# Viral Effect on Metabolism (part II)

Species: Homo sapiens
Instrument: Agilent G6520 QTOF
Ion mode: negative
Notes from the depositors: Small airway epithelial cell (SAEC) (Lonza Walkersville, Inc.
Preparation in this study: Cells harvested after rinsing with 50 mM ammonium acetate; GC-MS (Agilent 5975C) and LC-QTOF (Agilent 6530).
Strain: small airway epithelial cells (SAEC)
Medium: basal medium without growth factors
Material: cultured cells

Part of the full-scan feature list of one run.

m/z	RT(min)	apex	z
982.992	8.63	6.7e4	1
955.971	8.63	1.6e4	1
227.064	8.63	1.1e4	1
1176.238	8.63	1.0e4	1
1034.993	8.63	4.3e3	-
581.013	8.63	3.8e3	-
463.100	8.66	1.8e4	1
405.141	8.66	1.7e4	1
521.058	8.66	8.9e3	1
247.041	8.70	1.5e4	-
723.180	8.70	4.9e3	1
665.221	8.75	8.4e3	1
311.023	8.76	3.9e3	-
513.145	8.90	6.4e3	1
261.059	8.91	5.7e3	1
414.141	9.28	8.5e3	-
212.021	9.30	6.8e3	-
392.160	9.33	1.5e4	1
131.046	9.53	8.0e3	-
218.103	9.55	5.7e3	-
470.921	9.58	1.5e4	-
92.928	9.60	6.9e3	-
558.129	9.60	5.2e3	-
412.963	9.61	1.9e4	-
472.919	9.61	8.1e3	-
528.880	9.61	5.9e3	-
468.924	9.63	1.1e4	-
414.961	9.63	7.2e3	-
788.961	9.63	6.7e3	-
586.838	9.63	3.6e3	-
675.041	9.65	7.1e3	-
614.090	9.66	7.0e3	-
672.049	9.68	3.6e3	-
790.958	9.70	4.7e3	-
526.882	9.70	3.8e3	-
353.008	9.71	4.0e4	1
173.104	9.71	2.0e4	1
617.082	9.71	6.5e3	-
733.000	9.71	5.9e3	-
616.088	9.71	5.2e3	-
94.925	9.71	4.5e3	-
530.877	9.71	4.3e3	-
297.047	9.73	1.0e5	1
846.920	9.73	3.9e3	-
410.966	9.75	1.9e4	-
673.044	9.75	1.7e4	1
671.046	9.75	1.6e4	-
131.081	9.75	4.9e3	-
786.964	9.75	3.7e3	1
729.005	9.80	7.5e3	-
295.050	9.83	2.8e5	-
613.087	9.83	3.2e4	-
299.048	9.83	5.7e3	-
556.131	9.85	1.1e4	-
1049.043	9.85	4.1e3	1
993.081	9.86	3.8e3	1
296.052	9.88	2.9e4	-
731.002	9.88	1.0e4	-
933.125	9.88	8.5e3	1
989.086	9.88	4.7e3	-
615.085	9.90	2.4e4	-
991.084	9.90	6.5e3	-
555.129	9.91	5.2e4	-
931.128	9.91	7.3e3	-
411.201	9.91	4.8e3	-
815.210	9.93	2.8e4	1
557.126	9.93	2.3e4	-
873.169	9.93	1.3e4	1
357.006	9.93	6.7e3	-
116.972	9.95	8.1e3	-
187.042	9.95	6.0e3	-
1193.207	9.96	4.1e3	1
171.027	9.98	4.2e3	-
935.123	9.98	4.0e3	-
1075.292	10.00	9.2e3	-
374.989	10.00	8.3e3	-
1133.250	10.00	5.6e3	1
377.050	10.01	9.1e3	1
1077.290	10.01	5.4e3	1
376.986	10.01	5.0e3	-
317.031	10.03	2.1e4	-
319.028	10.03	8.3e3	-
635.070	10.05	4.3e3	1
399.033	10.05	3.7e3	-
1076.294	10.05	3.6e3	-
357.026	10.06	5.9e3	-
577.110	10.08	1.1e4	1
349.104	10.10	9.0e3	1
649.301	10.10	3.7e3	-
837.191	10.11	5.5e3	1
565.102	10.20	3.6e3	-
483.098	10.21	1.1e4	-
433.183	10.21	5.6e3	1
839.249	10.25	4.5e3	-
402.099	10.26	6.6e3	-
683.156	10.30	5.7e3	-
861.236	10.30	4.0e3	-
401.096	10.31	3.9e4	-
579.172	10.31	2.1e4	1
601.155	10.35	1.3e4	1
136.007	10.35	5.6e3	-
240.091	10.36	1.5e4	1
759.251	10.36	1.3e4	-
235.076	10.36	9.1e3	-
685.139	10.36	7.4e3	-
767.143	10.36	3.8e3	1
319.094	10.38	1.6e5	1
757.252	10.38	6.8e4	-
1017.333	10.38	3.4e4	1
521.151	10.38	7.7e3	-
342.078	10.38	6.1e3	-
475.189	10.40	1.4e5	1
257.055	10.40	1.2e4	-
1039.314	10.40	1.0e4	-
237.091	10.41	3.1e6	1
497.171	10.41	4.2e5	1
603.137	10.41	1.2e4	-
261.070	10.41	9.5e3	-
1123.298	10.41	7.0e3	1
995.351	10.41	5.0e3	-
1145.279	10.41	4.6e3	1
341.076	10.43	4.3e4	-
758.254	10.43	2.1e4	-
260.076	10.43	1.7e4	-
661.172	10.43	7.9e3	1
478.187	10.43	3.8e3	-
519.153	10.45	5.8e4	1
779.233	10.45	2.3e4	1
864.219	10.45	4.7e3	1
1040.317	10.46	4.3e3	-
423.078	10.48	1.6e4	-
760.252	10.48	3.9e3	-
388.115	10.50	1.8e4	-
863.217	10.50	1.3e4	-
505.080	10.50	6.6e3	-
648.192	10.50	4.4e3	1
259.073	10.51	1.6e5	-
337.051	10.51	3.8e3	-
885.197	10.53	7.9e3	-
907.180	10.53	5.4e3	-
541.135	10.55	1.7e4	1
425.060	10.56	5.1e3	-
707.117	10.56	4.1e3	1
299.065	10.58	2.2e4	1
507.061	10.58	7.3e3	1
625.117	10.60	1.4e4	1
449.161	10.61	2.1e4	1
381.067	10.61	1.0e4	-
410.097	10.61	4.4e3	-
589.064	10.61	4.3e3	-
365.036	10.63	2.4e4	1
647.099	10.63	1.1e4	1
529.041	10.63	4.5e3	-
731.083	10.63	4.4e3	-
447.039	10.65	8.6e3	-
753.064	10.65	4.5e3	1
689.397	10.65	3.7e3	-
405.028	10.68	1.1e4	1
510.992	10.68	6.1e3	1
487.029	10.68	3.8e3	1
471.000	10.71	9.7e3	1
59.014	10.73	3.2e4	-
576.964	10.73	5.4e3	-
128.035	10.75	1.3e5	1
232.020	10.75	3.8e3	-
210.038	10.76	5.0e3	-
141.017	10.78	1.3e5	-
286.973	10.78	8.4e3	-
345.013	10.78	6.9e3	1
434.946	10.78	4.0e3	-
387.025	10.78	3.6e3	1
305.023	10.80	6.8e3	-
223.019	10.80	6.2e3	-
198.965	10.80	5.0e3	-
352.944	10.81	6.7e3	-
255.981	10.81	4.3e3	-
150.017	10.83	1.2e4	-
328.983	10.83	1.1e4	1
204.970	10.83	9.1e3	-
270.942	10.83	8.6e3	-
410.987	10.83	5.8e3	1
246.981	10.85	1.8e4	1
400.866	10.85	9.4e3	-
228.931	10.85	8.9e3	-
340.106	10.85	8.1e3	-
310.932	10.85	4.8e3	-
142.020	10.86	7.6e3	-
368.975	10.86	6.2e3	-
294.903	10.90	1.4e4	-
181.008	10.90	1.0e4	-
334.895	10.91	8.1e3	-
188.939	10.93	2.8e4	-
203.056	11.01	4.5e3	-
185.091	11.05	1.1e4	1
333.065	11.05	5.8e3	1
263.067	11.05	4.3e3	-
227.101	11.06	2.4e4	1
267.093	11.06	8.7e3	1
291.056	11.06	7.9e3	-
309.103	11.06	4.4e3	-
357.026	11.08	8.4e3	-
251.062	11.08	6.0e3	1
397.019	11.08	5.4e3	-
462.989	11.08	5.3e3	1
502.983	11.08	3.9e3	-
145.098	11.10	1.2e5	1
167.080	11.10	1.1e4	1
313.185	11.10	8.1e3	-
285.046	11.10	3.7e3	-
122.967	11.11	6.8e3	-
410.989	11.13	3.7e3	-
116.964	11.18	5.1e3	-
176.983	11.25	1.4e4	-
983.996	11.41	3.8e3	-
177.039	11.51	4.3e3	-
291.055	11.55	3.8e3	-
357.170	11.61	6.1e3	1
262.954	11.86	4.9e3	-
135.030	12.05	7.4e3	-
156.990	12.31	9.4e3	-
176.045	12.40	9.1e3	-
195.051	12.43	5.1e3	-
172.957	12.46	1.2e4	-
154.946	12.50	6.0e3	-
247.043	12.51	8.8e3	-
249.031	12.55	4.2e3	-
487.282	12.56	4.1e3	-
201.026	12.56	3.7e3	-
244.905	12.70	3.6e3	-
220.887	12.73	1.2e4	-
188.939	12.73	8.2e3	-
249.023	12.73	4.0e3	-
326.851	12.75	3.9e3	-
138.942	12.76	1.1e4	-
204.913	12.78	1.6e4	-
333.059	12.80	5.2e3	1
154.916	12.80	4.0e3	-
247.047	12.81	5.7e3	-
122.967	12.86	7.5e3	-
433.295	12.90	1.2e4	1
233.045	12.98	3.6e3	1
416.268	13.00	4.7e3	-
154.012	13.06	1.7e4	-
169.986	13.08	1.1e4	1
132.030	13.10	5.9e4	1
301.065	13.15	1.3e4	1
339.022	13.15	4.8e3	-
317.042	13.16	6.7e3	-
168.027	13.20	6.0e4	1
353.035	13.20	2.6e4	1
390.991	13.20	9.2e3	1
359.043	13.20	7.9e3	1
146.046	13.21	6.0e5	1
315.080	13.21	6.9e4	1
128.035	13.21	6.7e4	1
331.054	13.21	4.2e4	1
337.061	13.21	1.9e4	1
375.017	13.21	1.4e4	1
544.052	13.21	4.8e3	1
560.025	13.21	4.3e3	1
184.001	13.23	3.5e4	1
369.009	13.23	9.0e3	1
831.135	13.25	1.3e4	1
847.109	13.25	8.3e3	1
102.056	13.25	6.1e3	-
869.092	13.25	5.7e3	1
662.100	13.26	4.2e4	1
853.117	13.26	4.5e3	1
540.052	13.28	5.6e4	1
223.994	13.28	7.6e3	-
208.020	13.28	6.1e3	-
562.033	13.30	9.2e3	1
684.081	13.30	4.0e3	1
578.007	13.31	8.3e3	1
289.965	13.33	5.1e3	-
160.061	13.35	6.6e3	-
188.939	13.43	4.8e3	-
122.969	13.45	6.7e3	-
581.367	13.48	4.4e3	-
204.913	13.51	8.7e3	-
247.047	13.51	5.1e3	-
459.309	13.51	3.6e3	-
407.279	13.55	8.3e3	-
249.025	13.56	3.8e3	-
434.296	13.58	3.9e3	-
168.040	13.65	6.0e3	1
416.268	13.65	4.8e3	1
242.080	13.65	4.2e3	-
96.970	13.66	6.0e3	-
233.045	13.66	4.2e3	-
182.058	13.68	6.6e3	1
177.042	13.68	4.2e3	-
244.057	13.68	4.1e3	-
176.045	13.71	9.7e3	-
220.887	13.83	6.6e3	-
176.056	13.88	1.0e4	-
255.247	13.88	7.9e3	1
122.977	13.88	6.7e3	-
188.950	13.88	4.5e3	-
253.034	13.88	3.6e3	-
138.950	13.90	1.0e4	-
407.300	13.90	6.9e3	-
177.053	13.90	3.7e3	-
204.925	13.91	1.0e4	-
248.987	13.91	5.9e3	-
434.319	13.91	4.0e3	-
283.279	13.91	3.8e3	1
175.054	13.93	8.1e4	-
207.081	13.93	2.7e4	-
172.968	13.93	1.0e4	-
154.956	13.93	7.0e3	-
220.900	13.95	8.0e3	-
247.063	13.95	4.7e3	-
233.059	13.95	4.0e3	-
275.234	13.95	4.0e3	-
141.016	14.00	7.9e3	-
416.269	14.05	4.9e3	-
220.887	14.10	8.0e3	-
138.941	14.11	1.1e4	-
122.968	14.11	6.5e3	-
204.913	14.15	9.9e3	-
249.028	14.20	4.5e3	1
154.916	14.20	3.7e3	-
188.939	14.21	4.1e3	-
247.048	14.23	4.8e3	1
285.046	14.30	3.7e3	-
154.916	14.38	3.6e3	-
249.027	14.43	4.0e3	-
233.046	14.46	3.8e3	-
387.995	14.63	5.2e3	-
366.013	14.66	1.8e4	-
381.987	14.66	6.9e3	-
695.077	14.68	6.5e3	-
272.088	14.70	5.6e4	1
651.114	14.70	3.7e4	1
288.065	14.70	7.8e3	1
160.008	14.70	5.0e3	-
306.076	14.71	1.5e6	1
328.058	14.71	1.0e5	1
344.031	14.71	6.8e4	1
635.140	14.71	5.2e4	1
673.095	14.71	1.6e4	1
143.046	14.71	1.4e4	1
657.121	14.71	1.3e4	1
228.098	14.71	8.4e3	1
260.088	14.71	6.2e3	-
689.070	14.71	6.0e3	1
711.051	14.71	5.5e3	-
613.158	14.71	4.2e3	1
1002.160	14.71	3.8e3	1
254.076	14.73	8.6e3	-
177.038	14.73	6.8e3	-
350.039	14.75	1.1e4	1
128.035	14.75	1.1e4	-
210.088	14.75	4.7e3	-
403.970	14.78	3.7e3	-
248.973	14.90	1.7e4	-
237.091	14.96	3.6e3	-
172.036	14.98	2.7e4	2
345.079	15.00	2.6e4	1
367.061	15.00	8.6e3	-
383.035	15.00	5.1e3	1
247.050	15.06	4.7e3	-
249.023	15.08	4.6e3	-
204.913	15.11	6.3e3	-
220.887	15.13	4.8e3	-
253.020	15.16	4.4e3	-
285.099	15.20	3.6e3	1
249.019	15.23	4.1e3	-
285.045	15.25	3.7e3	-
329.031	15.31	1.1e4	1
188.056	15.40	4.7e4	1
144.067	15.40	4.1e3	-
210.029	15.41	1.3e4	-
232.011	15.41	9.0e3	-
233.050	15.41	3.6e3	-
174.042	15.43	2.0e4	-
78.960	15.43	4.6e3	-
247.986	15.43	4.2e3	-
161.045	15.48	1.9e4	1
238.978	15.51	4.0e3	-
147.030	15.53	1.2e4	1
353.048	15.53	6.3e3	1
129.019	15.53	3.8e3	-
613.139	15.55	8.3e3	1
71.015	15.60	6.0e3	-
133.014	15.61	1.4e5	1
115.004	15.61	3.3e4	1
112.041	15.66	1.1e4	1
188.980	15.68	4.4e3	-
666.011	15.75	3.9e3	1
606.073	15.76	8.5e4	1
628.055	15.78	1.6e4	1
644.029	15.78	1.0e4	1
302.533	15.78	4.3e3	-
171.006	15.80	8.9e3	-
289.033	15.81	4.8e3	-
265.042	15.86	5.2e4	-
145.015	15.86	7.3e3	-
96.970	15.86	5.5e3	-
